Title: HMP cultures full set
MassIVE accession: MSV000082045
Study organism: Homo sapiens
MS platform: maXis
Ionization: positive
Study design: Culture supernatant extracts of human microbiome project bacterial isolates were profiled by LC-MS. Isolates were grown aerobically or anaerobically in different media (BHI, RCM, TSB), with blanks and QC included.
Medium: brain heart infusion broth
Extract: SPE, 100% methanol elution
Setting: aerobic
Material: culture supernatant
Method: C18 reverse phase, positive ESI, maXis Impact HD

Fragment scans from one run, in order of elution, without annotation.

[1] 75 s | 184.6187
<peaks>
Mz=83.063 h=8
Mz=84.085 h=10
Mz=85.074 h=9
Mz=86.093 h=9
Mz=94.050 h=7
Mz=110.071 h=100
Mz=113.963 h=6
Mz=115.971 h=7
Mz=122.072 h=6
Mz=132.100 h=12
Mz=132.966 h=7
Mz=138.067 h=6
Mz=141.960 h=9
Mz=164.115 h=12
</peaks>

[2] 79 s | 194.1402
<peaks>
Mz=83.047 h=28
Mz=86.097 h=36
Mz=98.059 h=39
Mz=107.961 h=38
Mz=112.085 h=41
Mz=115.095 h=39
Mz=121.999 h=27
Mz=164.981 h=31
Mz=166.123 h=41
Mz=168.083 h=38
Mz=175.096 h=30
Mz=175.117 h=100
Mz=176.110 h=38
Mz=183.155 h=46
</peaks>

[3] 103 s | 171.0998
<peaks>
Mz=106.992 h=12
Mz=130.002 h=5
Mz=130.023 h=12
Mz=131.923 h=12
Mz=143.118 h=9
Mz=146.050 h=14
Mz=148.012 h=4
Mz=171.099 h=100
</peaks>

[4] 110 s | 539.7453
<peaks>
Mz=127.085 h=41
Mz=147.073 h=39
Mz=171.078 h=84
Mz=203.103 h=31
Mz=230.116 h=45
Mz=242.114 h=49
Mz=244.130 h=90
Mz=268.131 h=27
Mz=336.152 h=100
Mz=373.175 h=32
Mz=409.162 h=29
Mz=470.228 h=53
Mz=511.256 h=32
Mz=535.249 h=36
</peaks>

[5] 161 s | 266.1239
<peaks>
Mz=86.094 h=41
Mz=110.073 h=13
Mz=117.067 h=16
Mz=120.081 h=45
Mz=127.086 h=100
Mz=132.106 h=16
Mz=155.079 h=42
Mz=195.997 h=13
Mz=200.088 h=16
Mz=205.101 h=13
Mz=228.049 h=13
Mz=229.110 h=17
Mz=245.136 h=19
Mz=256.148 h=14
</peaks>

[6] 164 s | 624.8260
<peaks>
Mz=110.071 h=26
Mz=116.071 h=100
Mz=171.077 h=9
Mz=173.094 h=12
Mz=211.141 h=10
Mz=217.079 h=31
Mz=229.157 h=36
Mz=309.122 h=13
Mz=326.206 h=13
Mz=445.133 h=10
Mz=478.212 h=11
Mz=553.297 h=13
Mz=587.251 h=10
Mz=622.024 h=17
</peaks>

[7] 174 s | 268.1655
<peaks>
Mz=82.071 h=14
Mz=109.019 h=9
Mz=109.075 h=100
Mz=109.142 h=6
Mz=110.081 h=13
Mz=138.092 h=13
Mz=216.942 h=11
Mz=235.015 h=6
Mz=241.157 h=41
Mz=242.136 h=9
Mz=242.162 h=11
Mz=244.024 h=11
Mz=244.961 h=8
Mz=251.038 h=6
</peaks>

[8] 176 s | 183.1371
<peaks>
Mz=100.074 h=8
Mz=100.943 h=10
Mz=103.964 h=9
Mz=115.943 h=9
Mz=128.922 h=9
Mz=128.953 h=15
Mz=134.928 h=10
Mz=136.075 h=10
Mz=137.030 h=9
Mz=141.959 h=58
Mz=145.032 h=11
Mz=151.066 h=8
Mz=155.121 h=8
Mz=183.137 h=100
</peaks>

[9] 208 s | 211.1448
<peaks>
Mz=86.096 h=26
Mz=87.100 h=11
Mz=98.059 h=22
Mz=98.977 h=14
Mz=99.987 h=12
Mz=125.985 h=18
Mz=148.000 h=8
Mz=151.066 h=7
Mz=155.146 h=11
Mz=158.995 h=16
Mz=183.000 h=9
Mz=211.147 h=100
</peaks>

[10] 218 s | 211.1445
<peaks>
Mz=85.039 h=9
Mz=86.096 h=13
Mz=91.056 h=7
Mz=98.063 h=14
Mz=114.086 h=7
Mz=125.967 h=9
Mz=138.134 h=7
Mz=141.092 h=8
Mz=153.070 h=7
Mz=154.079 h=7
Mz=155.151 h=9
Mz=185.162 h=7
Mz=188.035 h=7
Mz=211.142 h=100
</peaks>

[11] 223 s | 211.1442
<peaks>
Mz=84.952 h=11
Mz=86.098 h=14
Mz=108.957 h=6
Mz=117.948 h=7
Mz=140.144 h=7
Mz=149.001 h=8
Mz=151.039 h=5
Mz=154.074 h=11
Mz=155.074 h=5
Mz=172.962 h=6
Mz=183.146 h=11
Mz=194.114 h=5
Mz=195.137 h=6
Mz=211.146 h=100
</peaks>

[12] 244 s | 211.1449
<peaks>
Mz=86.097 h=19
Mz=98.060 h=10
Mz=109.968 h=12
Mz=138.087 h=16
Mz=138.124 h=11
Mz=151.035 h=5
Mz=154.072 h=15
Mz=155.154 h=7
Mz=171.935 h=9
Mz=193.071 h=9
Mz=194.061 h=9
Mz=204.960 h=14
Mz=211.142 h=100
</peaks>
